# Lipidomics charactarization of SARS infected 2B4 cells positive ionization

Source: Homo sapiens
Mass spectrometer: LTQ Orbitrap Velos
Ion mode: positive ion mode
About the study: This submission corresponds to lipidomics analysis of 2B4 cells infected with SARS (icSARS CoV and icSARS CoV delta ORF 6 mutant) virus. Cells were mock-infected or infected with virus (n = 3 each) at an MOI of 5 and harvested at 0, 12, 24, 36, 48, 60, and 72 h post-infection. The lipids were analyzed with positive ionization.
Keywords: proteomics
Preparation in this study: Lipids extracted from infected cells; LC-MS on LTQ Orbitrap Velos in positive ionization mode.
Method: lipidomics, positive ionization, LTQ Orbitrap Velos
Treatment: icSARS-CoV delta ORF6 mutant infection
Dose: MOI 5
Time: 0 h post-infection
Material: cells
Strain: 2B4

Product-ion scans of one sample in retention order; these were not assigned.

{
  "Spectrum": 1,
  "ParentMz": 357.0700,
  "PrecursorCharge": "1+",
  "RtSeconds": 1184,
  "mz_array": [91.057, 93.054, 268.994, 270.975, 285.009, 286.010, 287.006, 357.067],
  "intensity_array": [21, 4, 5, 7, 36, 42, 100, 92]
}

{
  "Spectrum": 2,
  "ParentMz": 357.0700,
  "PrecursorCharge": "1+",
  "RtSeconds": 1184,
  "mz_array": [233.170, 267.007, 268.004, 269.001, 285.109, 286.094, 286.994, 301.196, 339.290, 341.024],
  "intensity_array": [8, 31, 35, 100, 5, 5, 12, 7, 19, 10]
}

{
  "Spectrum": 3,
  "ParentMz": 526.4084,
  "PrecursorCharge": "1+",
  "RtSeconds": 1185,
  "mz_array": [211.090, 267.168, 326.204, 344.235, 469.172, 470.167, 508.367],
  "intensity_array": [6, 5, 8, 100, 20, 18, 5]
}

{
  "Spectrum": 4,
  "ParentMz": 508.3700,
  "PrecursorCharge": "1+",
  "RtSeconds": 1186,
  "mz_array": [104.060, 183.996, 367.264, 490.317, 491.355],
  "intensity_array": [33, 6, 100, 14, 5]
}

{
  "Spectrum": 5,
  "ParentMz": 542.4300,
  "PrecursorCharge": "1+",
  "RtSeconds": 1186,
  "mz_array": [195.088, 196.096, 281.165, 282.156, 283.148, 358.220, 359.214, 360.215],
  "intensity_array": [20, 13, 32, 36, 8, 61, 100, 29]
}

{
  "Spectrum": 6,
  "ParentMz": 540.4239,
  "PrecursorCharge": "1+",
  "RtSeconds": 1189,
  "mz_array": [195.088, 281.142, 358.217],
  "intensity_array": [20, 43, 100]
}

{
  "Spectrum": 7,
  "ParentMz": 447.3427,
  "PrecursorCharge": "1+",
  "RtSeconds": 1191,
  "mz_array": [347.214, 359.223, 391.193, 401.208, 411.273, 417.317, 429.309, 430.310, 431.085, 447.336],
  "intensity_array": [45, 100, 15, 15, 5, 9, 79, 14, 9, 61]
}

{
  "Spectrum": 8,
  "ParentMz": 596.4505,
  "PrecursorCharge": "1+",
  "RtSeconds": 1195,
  "mz_array": [237.045, 281.088, 293.116, 337.158, 414.233, 527.077, 566.399, 578.321, 579.370, 596.451],
  "intensity_array": [7, 20, 4, 100, 38, 5, 4, 7, 6, 16]
}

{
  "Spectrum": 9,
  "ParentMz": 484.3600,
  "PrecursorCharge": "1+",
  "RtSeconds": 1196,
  "mz_array": [270.279, 288.290, 383.232, 384.235, 395.232, 396.235, 447.344, 448.347, 466.353, 484.365],
  "intensity_array": [88, 82, 45, 17, 65, 29, 27, 17, 30, 100]
}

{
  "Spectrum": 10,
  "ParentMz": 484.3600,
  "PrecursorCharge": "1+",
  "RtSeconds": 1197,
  "mz_array": [270.247, 288.251, 395.210, 396.221, 423.217, 448.323, 465.321, 466.349, 467.340, 484.355],
  "intensity_array": [34, 22, 25, 25, 14, 20, 16, 100, 28, 99]
}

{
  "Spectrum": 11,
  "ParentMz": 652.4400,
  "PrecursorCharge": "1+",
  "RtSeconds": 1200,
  "mz_array": [184.018, 185.030, 185.985, 233.169, 467.406, 567.334, 597.329, 633.865, 634.647, 635.413],
  "intensity_array": [100, 31, 13, 7, 5, 6, 20, 11, 27, 25]
}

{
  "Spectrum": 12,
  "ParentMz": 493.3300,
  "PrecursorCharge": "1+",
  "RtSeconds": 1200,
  "mz_array": [135.080, 173.096, 184.073, 195.138, 209.117, 281.174, 324.217, 325.180, 325.220, 385.306],
  "intensity_array": [100, 11, 17, 60, 37, 18, 78, 16, 18, 10]
}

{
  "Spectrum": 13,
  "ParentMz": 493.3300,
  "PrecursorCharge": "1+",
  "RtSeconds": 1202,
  "mz_array": [135.032, 184.009, 209.063, 324.173, 325.186, 327.183, 437.237, 455.353, 475.267, 476.324],
  "intensity_array": [53, 54, 54, 100, 94, 26, 79, 23, 52, 61]
}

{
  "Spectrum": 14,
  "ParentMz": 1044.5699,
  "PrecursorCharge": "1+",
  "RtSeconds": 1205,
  "mz_array": [289.239, 493.346, 494.214, 495.352, 574.460, 778.440, 779.418, 858.575, 859.502, 1027.639],
  "intensity_array": [14, 18, 40, 18, 12, 54, 100, 16, 34, 10]
}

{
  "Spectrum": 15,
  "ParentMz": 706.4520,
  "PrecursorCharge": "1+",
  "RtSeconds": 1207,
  "mz_array": [184.013, 521.395, 559.400, 565.494, 577.329, 615.398, 633.467, 671.462, 688.509, 689.522],
  "intensity_array": [100, 16, 8, 11, 73, 7, 12, 7, 29, 16]
}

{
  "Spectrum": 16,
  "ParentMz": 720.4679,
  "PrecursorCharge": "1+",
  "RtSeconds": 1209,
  "mz_array": [184.029, 535.564, 579.557, 637.516, 655.372, 674.559, 684.593, 685.464, 702.453, 703.504],
  "intensity_array": [100, 8, 11, 18, 17, 22, 20, 9, 34, 16]
}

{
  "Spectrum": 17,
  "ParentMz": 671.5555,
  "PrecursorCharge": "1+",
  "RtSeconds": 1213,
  "mz_array": [184.072, 219.173, 259.169, 349.272, 409.107, 594.937, 595.938, 596.934, 654.901, 655.906],
  "intensity_array": [16, 15, 19, 17, 25, 62, 33, 34, 100, 71]
}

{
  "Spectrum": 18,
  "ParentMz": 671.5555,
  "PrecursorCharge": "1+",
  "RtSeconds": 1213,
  "mz_array": [259.196, 540.455, 573.615, 611.545, 613.490, 615.367, 635.507, 641.440, 653.380, 654.305],
  "intensity_array": [9, 100, 8, 9, 5, 23, 8, 12, 25, 27]
}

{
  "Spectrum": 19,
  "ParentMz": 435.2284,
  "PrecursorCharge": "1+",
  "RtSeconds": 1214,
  "mz_array": [305.060, 323.088, 361.150, 379.157, 417.227],
  "intensity_array": [4, 18, 24, 100, 13]
}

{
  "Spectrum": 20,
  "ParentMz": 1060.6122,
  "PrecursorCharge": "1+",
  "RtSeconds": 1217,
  "mz_array": [251.186, 265.115, 535.360, 549.300, 609.364, 777.501, 819.428, 833.542, 1042.807, 1043.617],
  "intensity_array": [5, 8, 25, 33, 6, 6, 100, 91, 10, 17]
}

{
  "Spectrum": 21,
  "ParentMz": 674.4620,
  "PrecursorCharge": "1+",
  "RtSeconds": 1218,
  "mz_array": [184.044, 489.310, 544.499, 545.330, 583.447, 601.329, 615.423, 639.485, 656.325, 657.376],
  "intensity_array": [50, 8, 12, 81, 20, 83, 8, 28, 53, 100]
}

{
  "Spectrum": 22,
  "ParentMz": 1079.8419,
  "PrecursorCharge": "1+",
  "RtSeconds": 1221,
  "mz_array": [540.494, 541.504, 932.500, 943.946, 948.061, 1020.619, 1044.645, 1050.757, 1061.571, 1062.699],
  "intensity_array": [100, 21, 19, 26, 21, 25, 18, 21, 47, 48]
}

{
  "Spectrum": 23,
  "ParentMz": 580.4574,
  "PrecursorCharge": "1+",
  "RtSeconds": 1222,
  "mz_array": [265.132, 319.304, 321.186, 336.301, 364.205, 398.239, 525.192, 562.473, 571.580, 572.425],
  "intensity_array": [6, 11, 98, 25, 6, 58, 100, 20, 75, 6]
}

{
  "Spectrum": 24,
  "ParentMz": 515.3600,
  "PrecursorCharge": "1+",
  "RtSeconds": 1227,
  "mz_array": [386.164, 441.273, 442.255, 497.439, 498.313],
  "intensity_array": [5, 29, 100, 6, 11]
}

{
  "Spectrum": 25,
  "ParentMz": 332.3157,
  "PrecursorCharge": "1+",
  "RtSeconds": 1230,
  "mz_array": [91.054, 118.086, 122.081, 240.268, 284.295, 314.305, 332.313],
  "intensity_array": [2, 1, 16, 5, 13, 2, 100]
}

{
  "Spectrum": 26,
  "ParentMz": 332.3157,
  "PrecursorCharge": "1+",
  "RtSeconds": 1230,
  "mz_array": [122.034, 240.223, 270.263, 284.277, 296.235, 313.244, 314.274, 315.199, 332.318],
  "intensity_array": [74, 15, 5, 69, 4, 9, 59, 3, 100]
}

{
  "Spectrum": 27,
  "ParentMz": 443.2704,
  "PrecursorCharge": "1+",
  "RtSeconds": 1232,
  "mz_array": [288.263, 368.220, 369.271, 386.235, 387.215, 388.222, 424.350, 425.308, 426.298],
  "intensity_array": [4, 7, 7, 8, 100, 9, 8, 35, 6]
}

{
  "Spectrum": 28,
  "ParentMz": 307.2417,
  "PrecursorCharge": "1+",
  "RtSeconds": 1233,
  "mz_array": [145.062, 195.075, 201.136, 251.082, 289.190],
  "intensity_array": [21, 18, 70, 100, 7]
}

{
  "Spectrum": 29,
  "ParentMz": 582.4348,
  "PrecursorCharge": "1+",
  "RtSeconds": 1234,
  "mz_array": [151.148, 195.138, 281.174, 321.206, 322.209, 323.211, 399.257, 496.399, 526.183, 582.435],
  "intensity_array": [5, 77, 28, 12, 17, 5, 4, 16, 12, 100]
}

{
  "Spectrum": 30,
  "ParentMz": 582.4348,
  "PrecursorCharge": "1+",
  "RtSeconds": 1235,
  "mz_array": [195.083, 281.113, 322.198, 397.348, 400.229, 496.404, 497.398, 525.218, 526.213, 564.370],
  "intensity_array": [9, 21, 7, 16, 7, 100, 10, 6, 47, 69]
}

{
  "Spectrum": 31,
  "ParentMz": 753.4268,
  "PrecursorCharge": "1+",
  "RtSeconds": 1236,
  "mz_array": [340.020, 361.355, 362.224, 379.352, 392.274, 393.274, 723.451, 734.939, 735.663, 736.472],
  "intensity_array": [18, 40, 7, 100, 20, 20, 6, 7, 36, 41]
}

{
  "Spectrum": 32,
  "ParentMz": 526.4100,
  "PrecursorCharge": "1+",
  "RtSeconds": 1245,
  "mz_array": [104.071, 184.073, 185.077, 186.077, 195.138, 211.096, 267.159, 344.206, 478.388, 526.409],
  "intensity_array": [5, 12, 4, 2, 2, 38, 9, 8, 5, 100]
}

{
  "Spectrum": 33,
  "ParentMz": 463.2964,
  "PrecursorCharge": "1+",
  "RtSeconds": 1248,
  "mz_array": [351.151, 389.204, 407.199, 407.813, 445.250],
  "intensity_array": [5, 66, 100, 4, 55]
}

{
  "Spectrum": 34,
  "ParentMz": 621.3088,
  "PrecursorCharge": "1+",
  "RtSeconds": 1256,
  "mz_array": [565.271, 566.266],
  "intensity_array": [100, 21]
}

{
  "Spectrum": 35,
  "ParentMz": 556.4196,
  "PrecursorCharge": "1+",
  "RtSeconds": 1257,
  "mz_array": [195.095, 270.258, 297.133, 304.259, 360.264, 374.177, 415.257, 500.378, 538.369, 539.394],
  "intensity_array": [9, 13, 100, 13, 20, 15, 16, 8, 12, 9]
}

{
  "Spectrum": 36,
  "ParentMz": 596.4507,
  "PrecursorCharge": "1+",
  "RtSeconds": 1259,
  "mz_array": [281.104, 337.169],
  "intensity_array": [22, 100]
}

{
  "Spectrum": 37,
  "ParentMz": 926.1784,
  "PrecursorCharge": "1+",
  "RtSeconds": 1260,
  "mz_array": [339.966, 552.150, 570.107, 665.554, 909.087],
  "intensity_array": [9, 100, 13, 6, 11]
}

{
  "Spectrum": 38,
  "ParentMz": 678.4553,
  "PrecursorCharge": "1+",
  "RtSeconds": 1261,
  "mz_array": [177.009, 184.018, 291.193, 618.431, 660.431, 661.484],
  "intensity_array": [100, 15, 4, 5, 6, 32]
}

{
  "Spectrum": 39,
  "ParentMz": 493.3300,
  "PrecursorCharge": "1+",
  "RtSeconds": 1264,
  "mz_array": [269.043, 307.088, 325.121, 363.164, 381.142, 419.235, 437.258, 457.341, 475.324, 476.297],
  "intensity_array": [27, 19, 100, 30, 40, 43, 43, 9, 19, 32]
}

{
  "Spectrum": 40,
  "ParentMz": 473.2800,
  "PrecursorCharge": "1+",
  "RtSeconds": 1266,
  "mz_array": [311.119, 323.124, 389.240, 399.197, 417.229, 455.246],
  "intensity_array": [26, 6, 100, 7, 22, 22]
}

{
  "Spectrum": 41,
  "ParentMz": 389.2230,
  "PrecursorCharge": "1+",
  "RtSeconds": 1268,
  "mz_array": [129.033, 270.291, 314.327, 315.208, 332.286, 333.204, 353.293, 361.208, 370.309, 371.259],
  "intensity_array": [24, 11, 9, 20, 87, 100, 8, 8, 18, 65]
}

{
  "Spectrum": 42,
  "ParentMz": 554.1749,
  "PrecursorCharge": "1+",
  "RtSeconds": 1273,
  "mz_array": [284.235, 295.145, 327.272, 358.181, 372.293, 413.270, 498.349, 511.345, 536.303, 537.414],
  "intensity_array": [8, 31, 8, 10, 36, 61, 10, 9, 75, 100]
}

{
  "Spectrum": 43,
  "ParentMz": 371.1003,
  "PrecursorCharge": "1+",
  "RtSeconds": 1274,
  "mz_array": [91.057, 149.045, 266.998, 268.978, 281.051, 285.009, 299.061, 313.180, 315.159, 355.070],
  "intensity_array": [17, 5, 6, 10, 5, 100, 9, 22, 18, 9]
}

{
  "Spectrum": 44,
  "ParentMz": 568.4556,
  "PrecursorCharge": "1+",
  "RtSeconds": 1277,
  "mz_array": [163.021, 181.019, 225.070, 281.136, 298.362, 358.210, 524.481, 550.452, 551.450, 568.461],
  "intensity_array": [7, 8, 45, 90, 4, 78, 4, 53, 14, 100]
}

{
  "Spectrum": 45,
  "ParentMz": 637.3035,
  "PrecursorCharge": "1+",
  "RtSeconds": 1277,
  "mz_array": [184.073, 337.023, 393.086, 469.116, 525.180, 581.242, 637.304],
  "intensity_array": [56, 10, 19, 8, 58, 100, 6]
}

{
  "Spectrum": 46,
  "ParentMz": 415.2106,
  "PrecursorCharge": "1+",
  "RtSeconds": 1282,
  "mz_array": [119.037, 126.959, 132.977, 270.255, 277.057, 295.078, 359.162, 397.266],
  "intensity_array": [100, 7, 5, 4, 8, 27, 4, 11]
}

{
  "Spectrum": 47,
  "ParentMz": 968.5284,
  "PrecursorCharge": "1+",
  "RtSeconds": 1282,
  "mz_array": [419.279, 546.447, 573.400, 703.394, 759.537, 817.544, 853.267, 857.606, 950.534, 951.516],
  "intensity_array": [7, 12, 22, 100, 8, 19, 11, 47, 17, 53]
}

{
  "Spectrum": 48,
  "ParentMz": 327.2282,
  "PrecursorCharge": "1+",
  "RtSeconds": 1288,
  "mz_array": [215.056, 250.969, 271.127, 281.174, 285.165, 298.272, 299.250, 308.259, 309.217, 310.264],
  "intensity_array": [9, 18, 43, 8, 8, 50, 27, 25, 100, 18]
}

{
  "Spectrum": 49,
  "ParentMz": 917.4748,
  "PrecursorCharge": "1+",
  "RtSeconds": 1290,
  "mz_array": [847.416, 873.488, 899.507],
  "intensity_array": [100, 11, 8]
}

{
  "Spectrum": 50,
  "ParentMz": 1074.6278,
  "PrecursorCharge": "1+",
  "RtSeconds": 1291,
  "mz_array": [265.143, 524.404, 525.424, 549.350, 550.417, 551.431, 833.493, 1057.710],
  "intensity_array": [6, 11, 9, 26, 12, 8, 100, 6]
}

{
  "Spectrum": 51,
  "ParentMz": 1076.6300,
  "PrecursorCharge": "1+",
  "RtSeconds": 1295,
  "mz_array": [265.101, 266.192, 549.289, 550.339, 551.391, 833.539, 834.458, 835.477, 1058.741, 1059.796],
  "intensity_array": [8, 4, 12, 22, 15, 8, 49, 100, 5, 9]
}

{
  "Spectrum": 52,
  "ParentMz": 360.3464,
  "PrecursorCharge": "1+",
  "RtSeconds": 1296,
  "mz_array": [122.026, 270.214, 298.271, 304.239, 312.308, 314.213, 342.280, 343.183],
  "intensity_array": [29, 11, 6, 100, 41, 4, 97, 8]
}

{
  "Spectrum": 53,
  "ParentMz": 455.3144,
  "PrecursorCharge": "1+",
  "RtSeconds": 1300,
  "mz_array": [233.138, 385.346, 398.470, 399.278],
  "intensity_array": [17, 13, 5, 100]
}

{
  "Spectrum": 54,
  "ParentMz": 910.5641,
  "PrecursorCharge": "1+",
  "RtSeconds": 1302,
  "mz_array": [283.001, 649.563, 650.496, 725.349, 763.412, 781.414, 819.540, 837.518, 875.560, 892.552],
  "intensity_array": [16, 16, 100, 70, 27, 99, 38, 65, 21, 27]
}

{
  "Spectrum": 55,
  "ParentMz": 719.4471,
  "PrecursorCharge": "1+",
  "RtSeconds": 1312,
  "mz_array": [176.119, 184.073, 219.174, 267.123, 340.188, 432.177, 470.229, 488.239, 526.291, 544.302],
  "intensity_array": [46, 35, 22, 12, 31, 30, 20, 100, 12, 26]
}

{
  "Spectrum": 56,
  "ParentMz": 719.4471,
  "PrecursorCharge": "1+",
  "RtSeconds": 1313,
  "mz_array": [478.149, 488.239, 516.229, 534.207, 544.319, 590.187, 600.378, 656.413],
  "intensity_array": [6, 19, 12, 18, 100, 5, 21, 9]
}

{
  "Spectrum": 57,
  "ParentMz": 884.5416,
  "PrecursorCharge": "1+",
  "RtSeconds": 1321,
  "mz_array": [441.417, 623.614, 624.543, 699.464, 737.471, 755.637, 797.562, 848.727, 866.570, 867.605],
  "intensity_array": [12, 11, 42, 15, 15, 12, 12, 13, 100, 39]
}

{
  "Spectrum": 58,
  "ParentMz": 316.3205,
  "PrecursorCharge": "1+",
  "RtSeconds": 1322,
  "mz_array": [270.215, 298.307],
  "intensity_array": [100, 14]
}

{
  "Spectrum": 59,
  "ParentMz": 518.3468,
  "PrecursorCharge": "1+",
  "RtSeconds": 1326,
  "mz_array": [389.250, 445.198, 459.216, 461.303, 462.244, 472.316, 483.390, 499.303, 500.353, 501.328],
  "intensity_array": [20, 45, 29, 29, 57, 36, 45, 31, 100, 80]
}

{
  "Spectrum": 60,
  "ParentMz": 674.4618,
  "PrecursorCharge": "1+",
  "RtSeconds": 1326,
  "mz_array": [184.073, 251.127, 267.122, 307.189, 323.183, 415.173, 433.180, 471.237, 596.929, 657.901],
  "intensity_array": [100, 39, 41, 20, 23, 26, 13, 10, 12, 13]
}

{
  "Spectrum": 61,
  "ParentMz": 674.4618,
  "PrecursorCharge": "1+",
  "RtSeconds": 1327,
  "mz_array": [184.009, 433.162, 489.216, 527.320, 545.274, 601.322, 656.335, 657.420],
  "intensity_array": [7, 7, 44, 7, 100, 18, 21, 13]
}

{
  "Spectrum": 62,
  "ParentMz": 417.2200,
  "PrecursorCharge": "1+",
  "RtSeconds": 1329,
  "mz_array": [129.050, 130.029, 297.102, 311.141, 323.121, 347.139, 361.161, 375.172, 389.227, 399.249],
  "intensity_array": [66, 5, 7, 8, 4, 7, 100, 5, 83, 24]
}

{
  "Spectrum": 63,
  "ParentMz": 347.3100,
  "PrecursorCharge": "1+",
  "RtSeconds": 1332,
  "mz_array": [89.071, 133.050, 151.041, 285.234, 291.124, 329.261],
  "intensity_array": [18, 26, 100, 28, 4, 8]
}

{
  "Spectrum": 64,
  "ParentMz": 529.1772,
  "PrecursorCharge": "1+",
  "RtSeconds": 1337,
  "mz_array": [269.161, 332.311, 387.272, 388.284, 455.332, 456.271, 473.283, 510.408, 511.423, 512.201],
  "intensity_array": [9, 12, 13, 11, 32, 17, 100, 19, 51, 71]
}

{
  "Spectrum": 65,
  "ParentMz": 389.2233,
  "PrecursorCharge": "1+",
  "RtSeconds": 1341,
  "mz_array": [129.002, 332.286, 333.200, 343.281, 345.278, 353.279, 370.264, 371.243, 372.192, 389.226],
  "intensity_array": [9, 100, 48, 5, 7, 9, 9, 67, 6, 11]
}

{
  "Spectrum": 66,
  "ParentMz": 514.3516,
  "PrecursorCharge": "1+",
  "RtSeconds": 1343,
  "mz_array": [227.163, 270.276, 385.258, 399.341, 441.296, 443.369, 458.338, 495.549, 496.541, 497.382],
  "intensity_array": [4, 15, 5, 5, 100, 8, 7, 6, 15, 34]
}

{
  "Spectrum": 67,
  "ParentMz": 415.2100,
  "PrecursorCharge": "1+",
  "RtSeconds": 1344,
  "mz_array": [119.052, 126.990, 270.272, 277.066, 295.079, 315.198, 345.228, 359.199, 385.308, 397.299],
  "intensity_array": [100, 7, 6, 8, 26, 6, 13, 20, 9, 46]
}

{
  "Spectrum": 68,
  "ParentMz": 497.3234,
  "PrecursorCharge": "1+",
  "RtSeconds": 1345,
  "mz_array": [104.107, 105.110, 184.073, 185.077, 226.253, 270.278, 342.308, 381.216, 441.217, 451.293],
  "intensity_array": [32, 6, 78, 17, 11, 8, 7, 21, 100, 10]
}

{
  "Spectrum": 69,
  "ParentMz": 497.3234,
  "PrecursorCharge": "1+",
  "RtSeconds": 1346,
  "mz_array": [184.019, 342.325, 367.204, 381.237, 441.219, 451.297, 461.225, 478.421, 479.336, 480.372],
  "intensity_array": [10, 10, 9, 8, 75, 10, 10, 12, 100, 10]
}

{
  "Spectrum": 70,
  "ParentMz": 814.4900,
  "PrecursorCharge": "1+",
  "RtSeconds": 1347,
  "mz_array": [183.995, 289.113, 549.315, 573.332, 628.580, 629.566, 699.420, 754.586, 796.759, 797.551],
  "intensity_array": [9, 5, 78, 12, 7, 100, 6, 6, 26, 86]
}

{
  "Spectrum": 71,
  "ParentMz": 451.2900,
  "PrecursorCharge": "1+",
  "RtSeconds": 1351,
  "mz_array": [315.229, 345.240, 351.206, 381.216, 415.318, 451.293],
  "intensity_array": [10, 6, 19, 13, 100, 73]
}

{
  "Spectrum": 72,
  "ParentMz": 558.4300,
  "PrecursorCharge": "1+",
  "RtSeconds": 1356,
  "mz_array": [297.120, 298.124, 299.127, 318.155, 417.299, 502.311, 515.300, 540.382, 541.434, 549.612],
  "intensity_array": [52, 100, 83, 8, 16, 5, 8, 13, 7, 5]
}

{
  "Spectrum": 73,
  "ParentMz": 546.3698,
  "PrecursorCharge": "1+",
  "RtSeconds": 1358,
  "mz_array": [177.018, 249.067, 487.314, 511.467, 528.421, 529.414],
  "intensity_array": [7, 9, 11, 4, 16, 100]
}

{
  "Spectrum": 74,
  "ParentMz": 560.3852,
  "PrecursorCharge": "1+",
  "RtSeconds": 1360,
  "mz_array": [343.252, 417.248, 419.393, 445.287, 490.418, 501.280, 504.262, 525.359, 542.330, 543.398],
  "intensity_array": [22, 11, 17, 14, 12, 20, 13, 10, 53, 100]
}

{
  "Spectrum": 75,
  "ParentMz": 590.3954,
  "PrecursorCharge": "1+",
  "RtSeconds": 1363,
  "mz_array": [132.067, 177.033, 447.216, 530.383, 560.253, 572.470, 573.418],
  "intensity_array": [33, 23, 5, 4, 5, 11, 100]
}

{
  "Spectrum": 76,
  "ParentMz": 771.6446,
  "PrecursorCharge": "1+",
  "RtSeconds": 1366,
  "mz_array": [184.092, 408.280, 433.285, 459.208, 586.590, 630.608, 673.612, 735.488, 753.554, 754.604],
  "intensity_array": [12, 7, 6, 7, 6, 11, 14, 6, 34, 100]
}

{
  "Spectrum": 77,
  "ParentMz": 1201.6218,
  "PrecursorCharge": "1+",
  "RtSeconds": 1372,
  "mz_array": [135.080, 163.073, 168.212, 173.095, 209.116, 221.117, 233.150, 511.570, 767.350, 1201.622],
  "intensity_array": [8, 6, 4, 8, 7, 5, 22, 4, 4, 100]
}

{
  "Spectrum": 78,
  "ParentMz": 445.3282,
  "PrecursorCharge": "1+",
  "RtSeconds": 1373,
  "mz_array": [345.263, 346.270, 389.251, 415.359, 427.343, 429.148],
  "intensity_array": [100, 8, 13, 12, 20, 6]
}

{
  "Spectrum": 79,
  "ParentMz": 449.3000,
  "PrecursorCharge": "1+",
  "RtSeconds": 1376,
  "mz_array": [239.116, 299.249, 379.198, 392.265, 393.220, 413.315, 419.275, 421.320, 431.339, 432.293],
  "intensity_array": [35, 15, 17, 19, 100, 38, 25, 19, 41, 17]
}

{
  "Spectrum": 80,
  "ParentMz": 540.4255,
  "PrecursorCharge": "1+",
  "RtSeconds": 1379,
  "mz_array": [167.034, 195.063, 270.227, 281.131, 304.234, 358.183, 484.316, 522.388, 523.388, 540.431],
  "intensity_array": [26, 27, 35, 100, 35, 40, 19, 80, 40, 75]
}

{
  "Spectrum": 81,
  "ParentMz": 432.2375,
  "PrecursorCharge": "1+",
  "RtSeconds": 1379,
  "mz_array": [143.106, 144.110, 171.138, 172.141, 233.150, 315.228, 316.233, 361.270, 376.341, 385.306],
  "intensity_array": [54, 23, 100, 70, 34, 57, 18, 29, 30, 21]
}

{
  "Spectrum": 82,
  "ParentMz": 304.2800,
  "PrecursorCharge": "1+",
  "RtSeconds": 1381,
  "mz_array": [122.001, 256.230, 258.140, 284.261, 285.254, 286.246, 287.094],
  "intensity_array": [15, 18, 4, 5, 100, 64, 10]
}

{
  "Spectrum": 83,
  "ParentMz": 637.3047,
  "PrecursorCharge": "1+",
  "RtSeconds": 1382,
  "mz_array": [133.086, 184.073, 259.169, 337.024, 393.085, 449.148, 469.117, 525.180, 581.242, 637.304],
  "intensity_array": [9, 8, 3, 3, 5, 8, 2, 15, 44, 100]
}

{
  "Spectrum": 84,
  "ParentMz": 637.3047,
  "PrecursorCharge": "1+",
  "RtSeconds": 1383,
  "mz_array": [502.968, 581.279, 582.296, 607.197, 619.607, 629.084],
  "intensity_array": [10, 100, 11, 10, 8, 58]
}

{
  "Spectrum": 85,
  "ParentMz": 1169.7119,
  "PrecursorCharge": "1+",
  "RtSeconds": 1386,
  "mz_array": [536.492, 698.566, 699.776, 716.561, 860.709, 1113.653, 1133.722, 1151.111, 1151.772, 1152.640],
  "intensity_array": [19, 56, 4, 16, 23, 8, 5, 7, 100, 7]
}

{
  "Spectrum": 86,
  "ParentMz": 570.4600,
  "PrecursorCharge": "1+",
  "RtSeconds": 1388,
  "mz_array": [195.078, 196.076, 281.119, 282.132, 283.135, 358.199, 359.188, 360.212, 552.413, 553.421],
  "intensity_array": [35, 33, 41, 60, 42, 38, 100, 94, 27, 19]
}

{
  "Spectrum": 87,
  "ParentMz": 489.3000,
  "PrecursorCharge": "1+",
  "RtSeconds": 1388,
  "mz_array": [149.044, 377.186, 400.984, 415.237, 415.316, 418.995, 433.249, 446.272, 451.294, 453.291],
  "intensity_array": [5, 8, 17, 5, 22, 16, 10, 6, 100, 97]
}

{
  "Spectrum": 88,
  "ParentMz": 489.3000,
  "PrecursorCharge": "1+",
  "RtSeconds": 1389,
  "mz_array": [400.989, 415.258, 419.335, 433.245, 443.416, 446.288, 451.310, 453.290, 471.340, 472.259],
  "intensity_array": [29, 17, 5, 47, 6, 7, 98, 100, 33, 7]
}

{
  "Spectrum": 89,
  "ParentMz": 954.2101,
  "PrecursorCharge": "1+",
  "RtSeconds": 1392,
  "mz_array": [339.968, 580.170, 598.156, 937.093],
  "intensity_array": [8, 100, 16, 11]
}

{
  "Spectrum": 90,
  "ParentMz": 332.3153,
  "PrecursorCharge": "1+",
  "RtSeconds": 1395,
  "mz_array": [74.076, 122.034, 270.256, 284.277, 296.270, 299.239, 300.267, 313.251, 314.277, 315.293],
  "intensity_array": [7, 100, 11, 73, 8, 30, 22, 15, 77, 16]
}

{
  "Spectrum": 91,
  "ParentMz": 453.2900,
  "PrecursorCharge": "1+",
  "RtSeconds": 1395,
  "mz_array": [315.229, 351.205, 352.209, 353.202, 382.219, 383.213, 415.317, 416.321, 423.281, 453.292],
  "intensity_array": [4, 4, 12, 24, 9, 17, 24, 16, 3, 100]
}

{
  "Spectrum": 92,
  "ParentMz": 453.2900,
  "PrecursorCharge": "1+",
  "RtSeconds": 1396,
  "mz_array": [352.191, 353.186, 381.181, 382.209, 383.202, 397.228, 415.319, 416.315, 434.315, 435.305],
  "intensity_array": [29, 56, 15, 58, 100, 16, 74, 52, 17, 34]
}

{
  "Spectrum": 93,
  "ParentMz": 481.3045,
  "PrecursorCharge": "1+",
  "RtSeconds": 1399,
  "mz_array": [345.239, 381.216, 445.328, 451.294, 463.294, 481.305],
  "intensity_array": [5, 100, 12, 9, 5, 68]
}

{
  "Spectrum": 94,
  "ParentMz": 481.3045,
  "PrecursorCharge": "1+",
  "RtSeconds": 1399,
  "mz_array": [381.208, 425.260, 445.322, 451.300, 462.440, 463.318],
  "intensity_array": [100, 23, 21, 14, 5, 29]
}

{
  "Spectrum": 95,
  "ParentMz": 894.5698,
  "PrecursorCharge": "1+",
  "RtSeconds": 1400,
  "mz_array": [543.311, 597.242, 653.264, 691.368, 708.767, 709.390, 747.448, 765.393, 803.500, 821.389],
  "intensity_array": [7, 9, 49, 14, 12, 100, 24, 88, 9, 8]
}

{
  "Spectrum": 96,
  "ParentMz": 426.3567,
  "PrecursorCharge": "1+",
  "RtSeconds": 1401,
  "mz_array": [268.134, 270.244, 298.290, 323.221, 324.216, 370.200, 382.319, 408.335, 409.265, 426.357],
  "intensity_array": [35, 86, 25, 18, 84, 61, 35, 86, 25, 100]
}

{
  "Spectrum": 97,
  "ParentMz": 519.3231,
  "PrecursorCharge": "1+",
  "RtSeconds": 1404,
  "mz_array": [291.114, 329.166, 333.125, 347.177, 351.135, 385.229, 389.187, 407.198, 441.291, 463.260],
  "intensity_array": [12, 5, 4, 28, 17, 5, 5, 100, 4, 26]
}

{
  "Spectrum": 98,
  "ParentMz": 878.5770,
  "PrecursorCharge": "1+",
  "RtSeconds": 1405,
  "mz_array": [124.997, 163.112, 184.073, 219.174, 415.174, 437.317, 471.237, 527.298, 563.230, 709.210],
  "intensity_array": [7, 11, 100, 12, 49, 7, 34, 41, 8, 6]
}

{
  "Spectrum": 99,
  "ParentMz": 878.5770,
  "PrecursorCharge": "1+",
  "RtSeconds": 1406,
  "mz_array": [527.289, 637.291, 675.390, 693.324, 731.441, 749.367, 787.524, 805.521, 843.545, 860.601],
  "intensity_array": [13, 13, 10, 49, 37, 100, 11, 10, 9, 5]
}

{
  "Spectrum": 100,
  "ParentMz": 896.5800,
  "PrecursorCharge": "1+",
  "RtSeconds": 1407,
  "mz_array": [165.054, 184.073, 207.925, 267.122, 431.169, 432.172, 452.839, 544.292, 545.303, 581.228],
  "intensity_array": [12, 100, 11, 12, 20, 28, 11, 16, 13, 12]
}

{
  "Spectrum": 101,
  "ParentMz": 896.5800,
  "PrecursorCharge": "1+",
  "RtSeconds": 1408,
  "mz_array": [654.339, 655.321, 693.428, 709.425, 710.431, 711.400, 749.520, 766.536, 767.458, 861.576],
  "intensity_array": [35, 35, 13, 14, 53, 100, 29, 33, 79, 11]
}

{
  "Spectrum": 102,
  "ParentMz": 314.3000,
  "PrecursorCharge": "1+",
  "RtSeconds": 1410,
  "mz_array": [296.294],
  "intensity_array": [100]
}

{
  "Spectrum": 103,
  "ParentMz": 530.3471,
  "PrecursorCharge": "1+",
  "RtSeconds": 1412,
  "mz_array": [333.307, 389.270, 401.161, 457.158, 474.306, 511.458, 512.521, 513.341],
  "intensity_array": [4, 16, 71, 100, 4, 5, 14, 58]
}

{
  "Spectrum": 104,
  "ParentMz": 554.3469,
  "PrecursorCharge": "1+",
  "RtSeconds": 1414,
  "mz_array": [211.041, 267.119, 344.182, 413.253, 498.330, 536.466, 537.345],
  "intensity_array": [8, 5, 33, 9, 4, 19, 100]
}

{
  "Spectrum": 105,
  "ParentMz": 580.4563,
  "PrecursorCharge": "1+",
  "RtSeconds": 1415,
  "mz_array": [221.071, 237.115, 265.100, 270.256, 304.271, 321.168, 398.257, 506.423, 524.421, 562.451],
  "intensity_array": [6, 9, 100, 5, 6, 34, 8, 5, 13, 6]
}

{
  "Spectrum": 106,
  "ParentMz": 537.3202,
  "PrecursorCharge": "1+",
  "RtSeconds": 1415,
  "mz_array": [104.107, 105.110, 184.073, 252.268, 264.268, 265.271, 268.091, 269.099, 277.180, 520.918],
  "intensity_array": [76, 5, 14, 6, 18, 4, 31, 100, 7, 6]
}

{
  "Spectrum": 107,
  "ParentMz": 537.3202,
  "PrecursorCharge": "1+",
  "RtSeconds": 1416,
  "mz_array": [191.073, 269.098, 270.109, 289.191, 439.257, 504.146, 506.538, 518.540, 519.423, 520.195],
  "intensity_array": [24, 100, 10, 18, 12, 12, 12, 50, 50, 47]
}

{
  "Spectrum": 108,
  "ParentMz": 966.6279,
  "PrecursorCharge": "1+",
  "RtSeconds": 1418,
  "mz_array": [819.530, 837.508, 875.559, 893.565, 931.635, 949.674],
  "intensity_array": [35, 100, 45, 80, 22, 11]
}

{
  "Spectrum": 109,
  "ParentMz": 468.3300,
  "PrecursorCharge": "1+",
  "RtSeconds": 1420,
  "mz_array": [294.315, 295.319, 296.322, 312.326, 313.329, 314.332, 394.298, 450.324],
  "intensity_array": [52, 34, 100, 14, 12, 39, 12, 14]
}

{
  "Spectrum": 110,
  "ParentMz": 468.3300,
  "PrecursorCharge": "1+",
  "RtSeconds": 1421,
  "mz_array": [312.323, 313.319, 314.321, 448.347, 449.370, 450.334],
  "intensity_array": [8, 10, 18, 4, 19, 100]
}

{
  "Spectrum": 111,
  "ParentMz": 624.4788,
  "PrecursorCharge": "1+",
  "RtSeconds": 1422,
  "mz_array": [237.073, 281.099, 293.118, 337.175, 338.214, 339.264, 340.270, 414.231, 606.429],
  "intensity_array": [8, 27, 4, 100, 10, 7, 5, 26, 6]
}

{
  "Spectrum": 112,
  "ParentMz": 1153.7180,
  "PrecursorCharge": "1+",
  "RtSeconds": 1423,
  "mz_array": [846.779, 888.606, 897.551, 1020.531, 1038.602, 1117.560, 1118.685, 1135.844, 1136.639, 1141.568],
  "intensity_array": [26, 16, 15, 17, 40, 22, 33, 100, 19, 27]
}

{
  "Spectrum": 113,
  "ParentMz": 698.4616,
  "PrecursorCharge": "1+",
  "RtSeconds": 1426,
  "mz_array": [518.503, 520.604, 536.589, 569.398, 600.536, 607.368, 625.358, 663.475, 680.595, 681.455],
  "intensity_array": [44, 5, 22, 10, 8, 11, 100, 8, 20, 53]
}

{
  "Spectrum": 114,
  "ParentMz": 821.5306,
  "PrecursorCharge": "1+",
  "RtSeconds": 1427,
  "mz_array": [184.073, 185.078, 219.174, 269.224, 293.226, 311.238, 339.289, 385.273, 649.519, 821.531],
  "intensity_array": [78, 7, 30, 6, 8, 21, 100, 27, 7, 9]
}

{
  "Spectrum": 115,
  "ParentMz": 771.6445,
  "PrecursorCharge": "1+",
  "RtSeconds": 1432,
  "mz_array": [184.168, 244.156, 407.366, 433.332, 459.243, 460.303, 461.342, 735.540, 753.592, 754.589],
  "intensity_array": [31, 32, 17, 18, 29, 19, 28, 16, 100, 41]
}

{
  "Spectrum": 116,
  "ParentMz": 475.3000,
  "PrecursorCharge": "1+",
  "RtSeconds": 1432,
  "mz_array": [251.046, 307.109, 320.330, 321.334, 362.159, 363.171, 415.317, 418.221, 419.229, 475.294],
  "intensity_array": [7, 47, 8, 7, 20, 100, 8, 14, 76, 10]
}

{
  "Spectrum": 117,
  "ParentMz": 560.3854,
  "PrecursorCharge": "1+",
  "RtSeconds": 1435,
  "mz_array": [177.024, 284.218, 316.330, 419.326, 504.330, 514.408, 524.415, 525.415, 542.413, 543.403],
  "intensity_array": [15, 17, 9, 13, 29, 9, 10, 8, 100, 65]
}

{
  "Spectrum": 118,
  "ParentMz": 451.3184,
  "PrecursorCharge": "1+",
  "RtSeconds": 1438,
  "mz_array": [351.192, 369.190, 381.196, 395.221, 413.313, 415.316, 416.339, 421.286, 432.471, 433.349],
  "intensity_array": [59, 20, 46, 36, 11, 100, 10, 12, 10, 51]
}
